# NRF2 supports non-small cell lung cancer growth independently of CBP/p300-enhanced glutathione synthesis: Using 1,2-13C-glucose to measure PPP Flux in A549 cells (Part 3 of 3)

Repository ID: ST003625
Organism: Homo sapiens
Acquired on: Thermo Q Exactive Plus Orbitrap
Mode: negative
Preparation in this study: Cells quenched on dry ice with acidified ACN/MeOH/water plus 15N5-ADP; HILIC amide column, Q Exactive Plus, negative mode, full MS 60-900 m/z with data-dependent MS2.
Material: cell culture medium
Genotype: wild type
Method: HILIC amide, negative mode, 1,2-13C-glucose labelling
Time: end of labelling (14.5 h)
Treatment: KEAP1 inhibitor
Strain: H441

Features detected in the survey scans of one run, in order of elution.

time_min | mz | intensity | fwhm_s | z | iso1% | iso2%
0.97 | 249.100 | 5.1e5 | 7 | - | - | -
0.97 | 171.102 | 5.0e5 | 3 | - | - | -
0.97 | 63.808 | 4.8e5 | 3 | - | - | -
0.97 | 511.473 | 4.4e5 | 2 | - | - | -
0.97 | 492.181 | 4.1e5 | 4 | - | - | -
0.97 | 193.090 | 3.2e5 | 3 | - | - | -
0.97 | 561.487 | 2.3e5 | 1 | - | - | -
0.97 | 366.270 | 2.1e5 | 3 | - | - | -
0.97 | 245.057 | 2.1e5 | 3 | - | - | -
0.97 | 203.110 | 2.0e5 | 3 | - | - | -
0.97 | 88.969 | 1.8e5 | 3 | - | - | -
0.97 | 243.053 | 1.7e5 | 3 | - | - | -
0.97 | 70.055 | 1.7e5 | 2 | - | - | -
0.97 | 212.129 | 1.7e5 | 3 | - | - | -
0.97 | 147.011 | 1.7e5 | 9 | - | - | -
0.97 | 86.023 | 1.4e5 | 6 | - | - | -
0.97 | 173.081 | 1.4e5 | 4 | - | - | -
0.97 | 134.062 | 1.3e5 | 2 | - | - | -
0.97 | 299.044 | 1.3e6 | 3 | 1 | 17 | -
0.97 | 237.149 | 8.4e5 | 3 | 1 | 15 | -
0.97 | 96.008 | 6.6e5 | 4 | - | - | -
0.97 | 301.238 | 6.5e5 | 2 | 1 | 21 | -
0.97 | 140.024 | 6.3e5 | 3 | - | - | -
0.97 | 300.026 | 4.8e5 | 4 | - | - | -
0.97 | 301.023 | 4.0e5 | 3 | - | - | -
0.97 | 115.029 | 3.9e5 | 3 | - | - | -
0.97 | 89.013 | 3.6e5 | 3 | - | - | -
0.97 | 495.300 | 3.6e5 | 2 | - | - | -
0.97 | 375.024 | 3.1e5 | 3 | - | - | -
0.97 | 393.268 | 2.7e5 | 3 | - | - | -
0.97 | 295.264 | 2.1e5 | 3 | - | - | -
0.97 | 93.027 | 2.1e5 | 1 | - | - | -
0.97 | 602.454 | 1.8e5 | 2 | - | - | -
0.97 | 505.050 | 1.8e5 | 4 | - | - | -
0.97 | 181.051 | 1.8e5 | 4 | - | - | -
0.97 | 265.148 | 1.8e5 | 2 | - | - | -
0.97 | 178.842 | 1.7e5 | 5 | - | - | -
0.97 | 125.042 | 1.7e5 | 14 | - | - | -
0.97 | 374.009 | 1.5e5 | 4 | - | - | -
0.97 | 195.067 | 1.4e5 | 2 | - | - | -
